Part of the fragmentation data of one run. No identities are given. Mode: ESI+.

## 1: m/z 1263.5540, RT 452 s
120.082 (6562) 136.075 (5371) 204.133 (4499) 244.090 (4065) 314.116 (4948) 315.125 (5541) 326.171 (9999) 454.227 (6894) 631.332 (4223) 741.323 (4499) 794.398 (6152) 795.403 (3889) 907.487 (4367) 1092.598 (3657)

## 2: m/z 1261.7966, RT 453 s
120.080 (5825) 136.076 (6327) 183.151 (5537) 204.132 (7865) 211.142 (6415) 313.185 (5185) 314.116 (8876) 326.170 (9999) 343.199 (6747) 429.180 (6220) 454.228 (6811) 525.268 (6591) 741.326 (6679) 794.401 (9428)

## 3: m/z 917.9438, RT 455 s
120.080 (9999) 129.102 (5356) 136.076 (9975) 159.090 (2856) 171.112 (2485) 183.149 (3386) 221.131 (2497) 242.149 (3049) 244.091 (4838) 258.109 (3313) 315.127 (2976) 428.210 (2868) 591.275 (3769) 794.398 (3469)

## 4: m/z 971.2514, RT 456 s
101.072 (5239) 120.080 (6620) 129.102 (9481) 155.081 (6464) 200.103 (9999) 228.133 (4138) 240.097 (5156) 244.089 (4345) 257.124 (5019) 258.108 (4087) 271.142 (6567) 328.162 (4138) 399.200 (5136) 652.003 (3828)

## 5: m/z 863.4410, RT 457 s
101.070 (2883) 120.080 (2456) 129.066 (2225) 129.101 (6469) 136.075 (3750) 155.079 (2324) 200.102 (3288) 200.139 (2280) 240.098 (4265) 240.135 (2214) 245.077 (9999) 258.110 (2018) 271.138 (2149) 669.865 (2095)

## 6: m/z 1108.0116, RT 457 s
120.082 (8788) 129.101 (9999) 132.078 (3720) 136.075 (6811) 159.091 (6952) 215.138 (3906) 226.116 (3720) 240.130 (3999) 249.159 (4069) 262.118 (4045) 300.155 (3952) 499.280 (4604) 651.991 (3767) 675.675 (3930)

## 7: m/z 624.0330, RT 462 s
393.970 (334) 475.993 (319) 477.989 (546) 540.005 (1175) 558.014 (417) 622.029 (9999)

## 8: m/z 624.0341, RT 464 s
477.988 (575) 540.005 (1243) 558.014 (393) 622.029 (9999)

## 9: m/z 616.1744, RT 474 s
142.103 (1125) 153.057 (1160) 283.947 (1142) 290.937 (1125) 331.954 (1125) 347.865 (1125) 351.157 (1195) 352.970 (1177) 395.197 (1177) 540.025 (1494) 557.163 (3742) 558.165 (1318) 614.180 (1388) 616.177 (9999)

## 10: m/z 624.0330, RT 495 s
393.970 (387) 475.993 (312) 477.988 (603) 540.005 (1242) 558.016 (377) 622.029 (9999)

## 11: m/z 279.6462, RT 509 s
104.108 (6410) 112.991 (3127) 118.919 (1908) 124.998 (4475) 135.922 (3044) 136.931 (6450) 154.942 (3100) 162.946 (5991) 166.062 (3071) 180.957 (3100) 181.028 (1837) 184.073 (9999) 198.966 (3408) 228.981 (1669)

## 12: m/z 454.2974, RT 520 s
155.011 (425) 282.280 (1400) 313.275 (9999) 314.278 (1738)

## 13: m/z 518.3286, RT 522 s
104.108 (2514) 146.984 (2566) 184.075 (814) 313.278 (2264) 314.281 (489) 459.254 (9999) 460.257 (2126) 461.260 (518) 478.335 (501) 518.327 (1539)

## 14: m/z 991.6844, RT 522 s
104.108 (935) 184.076 (2003) 478.335 (426) 496.347 (9999) 497.350 (2500) 498.351 (345) 991.685 (1254)

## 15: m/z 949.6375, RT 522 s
104.108 (1171) 184.075 (2247) 478.334 (507) 496.346 (9999) 497.349 (2717) 498.352 (539)

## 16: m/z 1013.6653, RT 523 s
104.108 (3117) 184.075 (450) 459.254 (3242) 460.258 (723) 496.345 (1057) 518.328 (9999) 519.331 (2580) 520.334 (582) 1013.665 (1326)

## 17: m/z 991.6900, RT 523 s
104.109 (1411) 184.077 (2495) 478.337 (501) 496.350 (9999) 497.352 (2464) 498.353 (411) 991.688 (1081)

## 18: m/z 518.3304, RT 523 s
104.109 (3508) 146.984 (2149) 184.076 (379) 313.279 (2206) 314.281 (418) 459.256 (9999) 460.258 (2059) 461.262 (383) 518.330 (1440)

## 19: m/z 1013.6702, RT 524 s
104.109 (3039) 184.076 (305) 459.255 (3567) 460.258 (724) 496.348 (1077) 510.363 (305) 518.329 (9999) 519.333 (2463) 520.336 (440) 1013.670 (1106)

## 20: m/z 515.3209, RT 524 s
104.109 (4045) 146.984 (2137) 162.949 (332) 184.077 (499) 313.279 (2077) 314.280 (313) 459.255 (9999) 460.257 (1003) 478.337 (798) 485.784 (318) 515.325 (339)

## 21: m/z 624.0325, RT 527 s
393.969 (344) 475.993 (338) 477.987 (439) 540.006 (1247) 558.015 (391) 622.029 (9999) 624.034 (300)

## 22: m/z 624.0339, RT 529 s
393.970 (316) 455.986 (341) 475.992 (336) 477.988 (542) 540.004 (1304) 558.015 (403) 622.029 (9999)

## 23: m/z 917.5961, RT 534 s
155.009 (636) 216.063 (643) 266.284 (1418) 284.294 (854) 308.293 (622) 339.289 (9999) 340.292 (2398) 419.255 (667) 420.283 (1031) 438.297 (6259) 439.301 (1514) 462.297 (2651) 480.307 (9350) 481.311 (2135)

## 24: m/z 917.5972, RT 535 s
155.008 (528) 216.062 (689) 266.283 (1553) 284.296 (1378) 339.289 (9999) 340.292 (1877) 419.254 (1019) 420.283 (929) 438.295 (6689) 439.300 (1138) 462.295 (2250) 480.307 (7460) 481.310 (2719) 482.314 (821)

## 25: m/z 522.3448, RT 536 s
104.105 (1919) 124.997 (574) 184.070 (9999) 185.072 (631) 339.282 (367) 504.334 (385) 522.344 (1770)

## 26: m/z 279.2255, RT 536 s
104.105 (2866) 118.916 (3845) 135.115 (2152) 136.928 (9999) 154.939 (3833) 162.943 (2915) 166.068 (1994) 167.082 (2588) 178.072 (2829) 184.071 (5971) 192.954 (3034) 195.074 (2949) 210.963 (3481) 223.068 (2502)

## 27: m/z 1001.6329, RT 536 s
104.104 (1561) 184.069 (2573) 339.281 (326) 480.337 (388) 504.335 (731) 522.344 (9999) 523.347 (3776) 524.350 (838)

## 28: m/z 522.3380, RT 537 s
104.103 (2197) 124.995 (880) 184.068 (9999) 185.069 (651) 258.100 (357) 339.276 (468) 504.325 (453) 522.336 (1850)

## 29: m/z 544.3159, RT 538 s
104.103 (3711) 105.107 (309) 146.976 (2510) 184.067 (865) 339.275 (2048) 441.219 (464) 442.218 (345) 485.244 (9999) 486.247 (3825) 487.250 (586) 504.326 (575) 544.316 (1957)

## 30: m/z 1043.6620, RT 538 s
104.102 (1723) 184.067 (3071) 504.322 (727) 522.334 (9999) 523.338 (3425) 524.338 (738) 625.424 (374) 1043.661 (1103)

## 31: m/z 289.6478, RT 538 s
124.994 (5693) 170.907 (2488) 181.018 (3144) 184.066 (9999) 196.925 (5468) 198.101 (2778) 199.928 (4152) 214.933 (4873) 223.990 (2512) 237.983 (5629) 240.089 (4431) 252.946 (3725) 255.997 (3789) 270.953 (2398)

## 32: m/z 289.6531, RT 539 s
124.997 (3191) 182.095 (3530) 183.098 (3325) 184.068 (9999) 188.920 (3689) 195.943 (3191) 198.109 (6108) 199.935 (4162) 206.918 (3596) 213.935 (4094) 214.934 (5341) 237.986 (4184) 240.093 (4841) 272.987 (3281)

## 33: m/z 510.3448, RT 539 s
98.981 (627) 104.105 (1809) 105.106 (340) 124.998 (615) 155.010 (624) 173.018 (362) 184.069 (9999) 185.073 (820) 258.102 (717) 327.285 (480) 337.266 (3047) 338.272 (936) 492.336 (424) 510.341 (1550)

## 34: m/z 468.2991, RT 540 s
149.024 (921) 173.014 (921) 251.136 (1155) 271.245 (1009) 286.934 (980) 291.780 (965) 291.963 (1009) 296.290 (3230) 296.320 (892) 327.283 (9999) 328.285 (4108) 345.161 (1067) 383.137 (906) 410.933 (980)

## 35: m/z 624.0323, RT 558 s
393.969 (384) 455.986 (316) 477.988 (496) 540.005 (1295) 558.016 (543) 622.029 (9999) 624.032 (301)

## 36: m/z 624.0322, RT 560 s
393.970 (320) 477.988 (647) 540.006 (1160) 558.014 (452) 622.029 (9999)

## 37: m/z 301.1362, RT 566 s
121.012 (3796) 136.930 (9999) 137.008 (5908) 153.003 (1958) 154.939 (4523) 162.945 (1958) 171.013 (2981) 172.948 (3154) 179.974 (2010) 180.955 (2495) 184.070 (2566) 192.954 (2842) 210.964 (3066) 228.976 (2201)

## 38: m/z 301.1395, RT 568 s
104.107 (2058) 112.991 (3296) 118.920 (2495) 124.999 (3042) 136.932 (3969) 154.941 (2441) 162.944 (2788) 180.076 (1803) 180.956 (4189) 184.073 (9999) 185.074 (2149) 192.955 (3625) 198.965 (2331) 210.967 (3332)

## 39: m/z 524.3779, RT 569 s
104.108 (1965) 125.001 (686) 184.076 (9999) 185.078 (496) 341.309 (475) 506.364 (317) 524.376 (1312)

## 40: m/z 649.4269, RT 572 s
103.035 (444) 184.067 (594) 184.095 (424) 316.086 (418) 336.011 (437) 347.027 (483) 371.249 (411) 375.232 (607) 376.190 (450) 436.010 (450) 475.659 (503) 511.431 (437) 622.017 (561) 649.425 (9999)

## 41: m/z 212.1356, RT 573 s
93.049 (899) 93.073 (1095) 103.053 (1025) 107.079 (871) 109.017 (885) 112.028 (941) 120.075 (9999) 121.080 (1699) 135.098 (1503) 136.099 (871) 141.975 (913) 169.081 (1517) 170.088 (4157) 212.136 (5717)

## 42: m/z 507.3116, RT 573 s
104.101 (376) 113.017 (393) 140.895 (420) 155.001 (382) 186.920 (453) 194.003 (431) 204.928 (453) 231.078 (387) 307.142 (387) 367.306 (1228) 368.306 (382) 385.277 (404) 414.735 (415) 507.311 (9999)

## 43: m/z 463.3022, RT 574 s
155.010 (354) 156.079 (504) 181.057 (354) 199.086 (341) 260.965 (345) 292.301 (354) 294.313 (4057) 295.314 (590) 312.323 (1938) 337.159 (663) 392.285 (754) 419.173 (341) 448.311 (576) 463.302 (9999)

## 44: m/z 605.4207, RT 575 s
152.062 (618) 184.071 (992) 210.960 (512) 254.034 (529) 288.868 (594) 321.302 (520) 321.694 (561) 328.965 (577) 329.153 (724) 360.792 (520) 386.032 (545) 451.897 (520) 486.432 (545) 605.421 (9999)

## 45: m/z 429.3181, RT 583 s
113.002 (1067) 113.965 (1021) 142.006 (1082) 149.097 (1036) 199.005 (1174) 204.972 (1006) 223.055 (1158) 252.080 (1143) 263.847 (1052) 321.106 (1128) 339.220 (1356) 339.745 (1143) 341.242 (1052) 429.316 (9999)

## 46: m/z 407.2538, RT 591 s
96.951 (605) 112.999 (5112) 114.004 (651) 129.069 (614) 156.064 (779) 169.026 (9999) 170.030 (1036) 187.008 (669) 202.903 (623) 237.064 (760) 246.953 (605) 273.113 (605) 280.115 (641) 363.137 (696)

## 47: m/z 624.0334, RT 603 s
393.970 (383) 455.985 (319) 475.993 (341) 477.987 (601) 540.005 (1322) 558.013 (434) 622.028 (9999)

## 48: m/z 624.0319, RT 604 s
393.970 (342) 455.985 (320) 475.992 (342) 477.988 (619) 540.005 (1105) 558.017 (370) 622.028 (9999)

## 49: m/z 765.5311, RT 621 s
129.105 (1014) 142.060 (860) 171.077 (873) 184.072 (2927) 185.076 (1181) 227.054 (847) 255.093 (898) 389.320 (1014) 431.210 (975) 497.776 (834) 530.356 (860) 724.649 (834) 737.348 (860) 765.532 (9999)

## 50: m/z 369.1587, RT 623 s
98.973 (5126) 141.957 (6118) 143.006 (3584) 167.013 (3486) 170.996 (3742) 173.010 (5327) 174.991 (9999) 176.986 (3130) 185.012 (3921) 189.003 (6972) 190.999 (4575) 199.023 (3169) 217.037 (3069) 303.147 (3149)

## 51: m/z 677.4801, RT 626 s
135.102 (424) 166.099 (394) 173.057 (406) 175.998 (461) 184.074 (1122) 211.110 (382) 213.083 (431) 225.036 (382) 299.127 (394) 462.904 (376) 559.010 (394) 586.528 (388) 668.464 (424) 677.479 (9999)

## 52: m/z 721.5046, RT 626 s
129.110 (1241) 173.030 (1204) 175.160 (1241) 184.075 (3283) 195.088 (1332) 199.146 (1150) 340.314 (1295) 380.142 (1313) 395.213 (1715) 440.377 (1204) 489.239 (1515) 590.323 (1222) 668.032 (1186) 721.503 (9999)

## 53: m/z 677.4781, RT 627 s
131.091 (718) 133.088 (698) 145.059 (607) 157.084 (709) 159.090 (638) 184.074 (1448) 187.019 (648) 201.120 (617) 209.085 (769) 448.082 (779) 459.753 (638) 482.035 (668) 482.244 (749) 677.476 (9999)

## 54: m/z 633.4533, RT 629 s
133.030 (475) 200.866 (490) 253.189 (514) 264.826 (529) 304.262 (1377) 339.105 (553) 367.121 (576) 370.113 (475) 385.232 (521) 446.026 (560) 450.251 (490) 497.754 (482) 526.140 (490) 633.454 (9999)

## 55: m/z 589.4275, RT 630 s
127.989 (445) 242.950 (424) 247.118 (472) 264.112 (500) 335.188 (438) 340.747 (424) 357.071 (431) 381.896 (417) 403.024 (417) 451.420 (535) 456.345 (445) 534.645 (445) 586.071 (424) 589.426 (9999)

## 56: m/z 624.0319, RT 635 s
393.969 (305) 477.988 (457) 540.006 (1379) 558.014 (406) 622.029 (9999)

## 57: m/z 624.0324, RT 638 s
477.988 (644) 540.004 (1337) 558.016 (317) 622.029 (9999)

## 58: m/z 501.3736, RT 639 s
104.107 (1368) 115.963 (1618) 149.058 (1542) 150.011 (1310) 169.998 (1252) 189.043 (1368) 195.063 (1869) 213.936 (1542) 253.164 (1426) 326.012 (1387) 355.870 (1272) 360.237 (1483) 379.139 (1561) 501.373 (9999)

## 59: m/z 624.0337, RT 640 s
393.969 (333) 455.986 (362) 475.993 (342) 477.987 (489) 540.005 (1388) 558.015 (481) 622.029 (9999)

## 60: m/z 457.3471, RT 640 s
112.057 (446) 113.961 (676) 116.960 (489) 133.085 (561) 156.010 (503) 231.944 (597) 250.851 (511) 253.056 (439) 274.017 (539) 304.109 (496) 336.186 (518) 342.307 (1014) 343.309 (467) 457.348 (9999)

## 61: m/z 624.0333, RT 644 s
393.969 (363) 477.989 (514) 540.005 (1252) 558.015 (403) 622.029 (9999) 624.031 (317)

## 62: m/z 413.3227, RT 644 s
95.085 (895) 142.979 (908) 152.998 (1322) 173.960 (948) 173.982 (841) 202.894 (854) 253.078 (841) 254.276 (814) 268.934 (881) 309.002 (854) 312.290 (1322) 337.196 (895) 391.051 (881) 413.323 (9999)

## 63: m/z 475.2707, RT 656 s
134.978 (2976) 151.152 (1038) 177.162 (926) 209.017 (1326) 341.299 (5419) 342.301 (992) 343.189 (3318) 361.199 (1316) 363.283 (890) 381.295 (1140) 443.268 (1056) 444.242 (1501) 457.258 (881) 475.270 (9999)

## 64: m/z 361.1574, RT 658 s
130.996 (5873) 140.982 (9184) 151.002 (5732) 154.996 (9999) 156.990 (6904) 164.992 (8588) 166.997 (9481) 169.009 (6113) 170.988 (7499) 181.010 (5795) 182.989 (6249) 185.004 (6703) 198.997 (6088) 211.020 (6489)

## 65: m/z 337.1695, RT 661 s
142.999 (4113) 148.992 (3059) 152.997 (5136) 153.021 (7831) 155.001 (3923) 165.022 (3322) 167.013 (3879) 170.995 (9999) 174.992 (3410) 185.013 (3908) 189.007 (6308) 199.005 (3527) 199.028 (2824) 225.043 (2927)

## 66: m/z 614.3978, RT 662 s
188.009 (2058) 215.031 (1715) 225.056 (1354) 238.063 (1390) 277.087 (3645) 293.093 (1335) 295.096 (2418) 332.146 (1733) 334.160 (9999) 334.232 (1372) 335.165 (3249) 336.170 (1805) 337.163 (2851) 352.170 (1697)

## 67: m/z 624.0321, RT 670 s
393.970 (338) 475.992 (475) 477.989 (525) 540.005 (1161) 558.015 (451) 622.029 (9999)

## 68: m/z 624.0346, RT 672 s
393.969 (349) 477.988 (467) 540.005 (1350) 558.015 (489) 622.029 (9999)

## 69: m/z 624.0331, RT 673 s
393.971 (340) 475.991 (363) 477.989 (475) 540.005 (1487) 558.016 (394) 622.029 (9999) 624.032 (315)

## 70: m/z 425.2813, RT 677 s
98.974 (786) 158.981 (828) 169.026 (1145) 177.160 (855) 231.024 (842) 240.943 (842) 255.059 (965) 255.132 (1145) 271.162 (1200) 295.197 (1145) 338.245 (814) 363.229 (924) 381.227 (869) 425.281 (9999)

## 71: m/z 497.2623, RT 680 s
124.935 (886) 156.963 (4914) 191.006 (813) 212.990 (1472) 254.925 (959) 284.955 (835) 292.968 (901) 312.155 (1011) 329.248 (776) 353.034 (769) 441.219 (1597) 465.233 (7323) 466.233 (813) 497.260 (9999)

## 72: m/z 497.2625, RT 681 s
124.938 (2204) 142.936 (1451) 156.963 (3044) 172.059 (1166) 212.987 (1337) 224.948 (1166) 278.957 (1537) 282.954 (2275) 312.159 (1664) 351.027 (1835) 389.723 (1409) 465.234 (8520) 466.240 (2973) 497.263 (9999)

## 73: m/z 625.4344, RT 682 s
331.952 (317) 393.971 (462) 415.969 (356) 455.988 (442) 475.992 (348) 477.989 (739) 540.004 (1680) 541.006 (630) 558.015 (426) 622.028 (9999) 623.030 (3720)

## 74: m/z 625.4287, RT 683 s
331.949 (585) 393.966 (341) 415.966 (309) 455.983 (405) 475.988 (325) 477.983 (629) 539.999 (1653) 541.003 (472) 558.010 (633) 622.021 (9999) 623.024 (3852)

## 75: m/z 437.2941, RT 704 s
112.998 (9999) 126.983 (1039) 137.129 (958) 141.955 (3447) 142.006 (1737) 142.961 (1560) 154.003 (1081) 159.966 (1177) 163.016 (1463) 169.023 (9208) 169.053 (1737) 186.978 (1587) 188.012 (1368) 266.287 (1163)

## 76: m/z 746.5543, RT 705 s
112.091 (721) 129.101 (731) 164.005 (750) 184.071 (9999) 185.071 (1095) 185.090 (799) 249.175 (760) 308.294 (809) 323.886 (829) 603.527 (1974) 604.527 (1135) 605.539 (4343) 606.538 (2152) 744.475 (829)

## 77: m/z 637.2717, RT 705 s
147.111 (903) 163.007 (592) 239.036 (1308) 337.004 (3574) 338.010 (870) 393.066 (3147) 394.069 (1242) 469.093 (1445) 525.153 (4599) 526.155 (1689) 581.212 (9999) 582.215 (3806) 583.216 (708) 637.270 (4133)

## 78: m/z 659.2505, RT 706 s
102.087 (336) 103.982 (365) 238.969 (365) 358.166 (298) 449.933 (298) 489.202 (298) 527.156 (365) 535.183 (308) 581.243 (351) 583.219 (601) 584.226 (504) 616.181 (317) 639.264 (355) 659.250 (9999)

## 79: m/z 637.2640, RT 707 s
147.107 (1058) 239.032 (1095) 337.003 (4558) 338.003 (345) 393.061 (4453) 394.065 (618) 469.087 (1102) 470.089 (335) 525.146 (3776) 526.147 (1510) 581.205 (9999) 582.209 (3066) 583.213 (671) 637.263 (2768)

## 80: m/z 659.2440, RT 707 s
155.988 (275) 284.802 (336) 310.139 (282) 328.159 (252) 361.132 (427) 374.897 (275) 393.061 (275) 422.702 (252) 444.237 (248) 494.910 (263) 582.204 (275) 583.208 (298) 639.271 (290) 659.244 (9999)

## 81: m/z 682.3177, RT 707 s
197.909 (1319) 337.006 (1515) 391.286 (1286) 393.060 (2231) 512.180 (1172) 525.146 (3012) 526.144 (2671) 581.205 (9999) 582.209 (6855) 583.208 (2394) 637.266 (5522) 638.266 (6889) 639.271 (2737) 682.316 (1221)

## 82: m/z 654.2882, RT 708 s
331.194 (1291) 337.002 (2844) 338.007 (1391) 393.059 (3862) 394.075 (2323) 469.087 (1428) 525.146 (3379) 526.146 (1516) 581.204 (9999) 581.274 (1540) 582.207 (2671) 637.262 (8559) 638.263 (3877) 639.273 (1490)

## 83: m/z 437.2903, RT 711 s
112.997 (7729) 124.991 (1227) 141.951 (1460) 159.966 (1990) 160.983 (1377) 169.021 (9999) 173.012 (1260) 184.014 (1244) 184.068 (2206) 191.086 (1509) 210.014 (1177) 313.201 (1559) 314.165 (1493) 349.184 (1708)

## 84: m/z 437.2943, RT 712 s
97.969 (900) 112.998 (9999) 141.956 (2082) 142.005 (935) 169.023 (7738) 169.996 (1172) 170.994 (1089) 171.025 (852) 184.071 (828) 184.977 (828) 185.009 (852) 188.999 (1030) 221.226 (828) 261.931 (1030)

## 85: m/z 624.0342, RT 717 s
455.987 (322) 475.994 (470) 477.989 (635) 540.006 (1201) 558.016 (533) 622.030 (9999) 624.033 (305)

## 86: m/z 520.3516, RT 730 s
188.861 (3937) 210.951 (4402) 251.047 (5907) 271.957 (6162) 274.952 (4662) 301.974 (4870) 338.993 (5129) 353.031 (5232) 362.196 (5389) 363.168 (9999) 419.236 (6162) 423.112 (5178) 425.090 (3989) 449.226 (3886)

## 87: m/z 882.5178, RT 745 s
102.056 (1034) 104.115 (1175) 110.080 (972) 184.079 (1003) 289.996 (1050) 305.992 (9999) 306.989 (2477) 307.986 (1473) 450.972 (1050) 523.158 (1097) 548.668 (1050) 729.370 (987) 880.545 (1175) 882.521 (3369)

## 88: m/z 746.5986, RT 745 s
97.105 (642) 125.006 (591) 184.080 (9999) 185.081 (751) 265.265 (1021) 267.280 (713) 308.306 (591) 339.304 (867) 341.315 (983) 603.560 (912) 604.571 (1291) 605.573 (8695) 606.574 (3835) 607.581 (1534)

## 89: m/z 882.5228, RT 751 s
121.111 (843) 161.130 (1060) 185.018 (907) 222.907 (830) 277.971 (779) 303.998 (1571) 305.993 (9999) 306.999 (1711) 524.344 (779) 529.243 (856) 534.277 (754) 548.997 (754) 577.543 (1597) 882.524 (2593)

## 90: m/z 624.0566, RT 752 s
393.985 (410) 478.007 (502) 540.027 (1404) 558.039 (525) 622.054 (9999) 624.056 (352)

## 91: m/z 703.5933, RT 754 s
99.083 (465) 107.086 (403) 163.154 (396) 165.097 (396) 184.079 (9999) 184.115 (415) 185.084 (1041) 186.002 (403) 221.155 (396) 240.093 (409) 266.312 (403) 308.844 (403) 339.300 (1189) 684.565 (428)

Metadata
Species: Homo sapiens
Acquired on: maXis
Method: aqueous extract, maXis
Material: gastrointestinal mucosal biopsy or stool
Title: Human dataset
Keywords: Human, Gastrointestinal tract
Repository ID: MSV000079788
